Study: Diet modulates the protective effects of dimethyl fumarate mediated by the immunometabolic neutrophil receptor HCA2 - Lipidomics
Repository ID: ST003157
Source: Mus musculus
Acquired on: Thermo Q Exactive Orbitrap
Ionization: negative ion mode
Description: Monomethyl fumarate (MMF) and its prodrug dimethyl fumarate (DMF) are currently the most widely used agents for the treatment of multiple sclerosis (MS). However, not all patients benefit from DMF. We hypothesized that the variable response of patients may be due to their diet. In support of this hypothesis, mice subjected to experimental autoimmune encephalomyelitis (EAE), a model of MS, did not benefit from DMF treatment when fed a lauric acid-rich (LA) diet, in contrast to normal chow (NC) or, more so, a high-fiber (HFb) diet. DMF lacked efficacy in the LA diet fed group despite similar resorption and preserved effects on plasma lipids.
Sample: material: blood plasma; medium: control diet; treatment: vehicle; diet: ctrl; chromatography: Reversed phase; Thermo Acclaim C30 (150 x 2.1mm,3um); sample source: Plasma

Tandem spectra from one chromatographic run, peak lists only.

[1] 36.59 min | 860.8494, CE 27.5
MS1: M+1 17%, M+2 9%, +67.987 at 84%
# mass|Height
91.978|1.000
248.962|0.965
112.987|0.872
91.972|0.593
92.117|0.328

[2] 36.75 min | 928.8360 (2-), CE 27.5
# mass|Height
248.961|1.000
316.948|0.809
384.935|0.389
452.925|0.179
180.975|0.177
520.911|0.088
659.065|0.071
484.688|0.065
232.575|0.054
260.426|0.054
177.298|0.049
198.440|0.049
153.806|0.037

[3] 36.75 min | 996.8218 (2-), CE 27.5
# mass|Height
316.948|1.000
248.960|0.784
384.935|0.505
452.924|0.295
520.911|0.212
180.974|0.206
588.899|0.121
477.025|0.056
339.004|0.047
250.601|0.046
181.203|0.044
159.035|0.036
140.936|0.036
142.292|0.036

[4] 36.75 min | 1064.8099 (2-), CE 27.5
# mass|Height
316.948|1.000
248.961|0.803
384.936|0.666
452.925|0.476
520.910|0.285
180.974|0.199
588.897|0.166
656.889|0.136
1276.636|0.121
491.802|0.095
423.758|0.088
362.436|0.085
507.060|0.083
343.523|0.077
324.238|0.076
266.785|0.073
176.421|0.065

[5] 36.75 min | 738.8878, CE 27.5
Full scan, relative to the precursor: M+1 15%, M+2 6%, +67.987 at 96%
# mass|Height
112.987|1.000
91.972|0.817
91.978|0.749
248.961|0.541
614.739|0.417
149.861|0.400
180.973|0.388
165.026|0.369
121.160|0.361
130.040|0.359

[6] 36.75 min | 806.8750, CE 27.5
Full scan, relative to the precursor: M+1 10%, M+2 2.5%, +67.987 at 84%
# mass|Height
91.976|1.000
248.960|0.667
112.987|0.650
744.299|0.315
788.809|0.278
448.994|0.263
240.949|0.254
440.650|0.249
162.025|0.249
646.962|0.246
165.062|0.245
161.103|0.230
85.922|0.206

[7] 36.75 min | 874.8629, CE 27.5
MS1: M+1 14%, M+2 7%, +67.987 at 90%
# mass|Height
91.977|1.000
112.987|0.761
248.960|0.754
180.974|0.272
543.464|0.266
262.975|0.234
693.618|0.233
776.454|0.230
326.884|0.228
139.026|0.210
330.963|0.208
62.898|0.194
108.134|0.175

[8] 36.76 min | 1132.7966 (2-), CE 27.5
# mass|Height
316.947|1.000
384.936|0.790
248.961|0.690
452.923|0.541
588.898|0.484
520.909|0.285
724.870|0.264
656.889|0.242
1513.163|0.208
1968.095|0.199
1261.444|0.199
1305.591|0.191
2261.557|0.188
180.974|0.155
411.908|0.132
244.809|0.130
330.482|0.124
237.881|0.124
265.724|0.116
182.662|0.112
254.426|0.104

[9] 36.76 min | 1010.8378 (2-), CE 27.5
# mass|Height
248.961|1.000
316.948|0.807
384.937|0.503
398.953|0.312
452.923|0.309
262.976|0.268
180.974|0.252
330.963|0.224
1218.057|0.194
935.875|0.179
520.909|0.155
213.615|0.124
147.009|0.097

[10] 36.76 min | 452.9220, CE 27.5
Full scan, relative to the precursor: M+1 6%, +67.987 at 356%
# mass|Height
112.987|1.000
91.978|0.543
91.972|0.230
180.974|0.132
85.055|0.131
318.944|0.114
89.928|0.104
136.161|0.103
93.856|0.099

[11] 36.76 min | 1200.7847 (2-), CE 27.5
# mass|Height
316.949|1.000
384.934|0.819
452.926|0.811
248.961|0.802
1856.872|0.332
724.869|0.331
1736.689|0.236
588.904|0.208
1034.945|0.202
404.273|0.172
313.645|0.154
327.478|0.148
180.975|0.143
178.314|0.118
189.532|0.108

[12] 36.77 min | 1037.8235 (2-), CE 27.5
# mass|Height
316.947|1.000
588.902|0.878
248.960|0.752
1356.593|0.556
1138.911|0.552
1992.588|0.544
452.922|0.530
738.136|0.480
180.974|0.443
520.906|0.428
367.127|0.416
541.515|0.413
384.936|0.399
417.981|0.397
267.258|0.327
254.355|0.319
179.045|0.308
172.797|0.293
146.821|0.286

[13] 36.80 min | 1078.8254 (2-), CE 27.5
# mass|Height
248.961|1.000
316.949|0.686
1120.548|0.577
1333.207|0.516
881.022|0.501
353.414|0.382

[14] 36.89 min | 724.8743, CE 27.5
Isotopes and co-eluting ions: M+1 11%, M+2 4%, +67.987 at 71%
# mass|Height
91.977|1.000
180.975|0.616
489.943|0.521
255.883|0.510
318.911|0.508
91.972|0.498
385.329|0.494
522.513|0.492
112.987|0.476
143.933|0.437

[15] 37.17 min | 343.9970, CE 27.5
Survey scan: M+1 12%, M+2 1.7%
# mass|Height
300.005|1.000
343.995|0.789
256.016|0.513
103.921|0.218
91.978|0.198
91.101|0.154
242.294|0.144
82.887|0.130
111.884|0.129
59.916|0.124
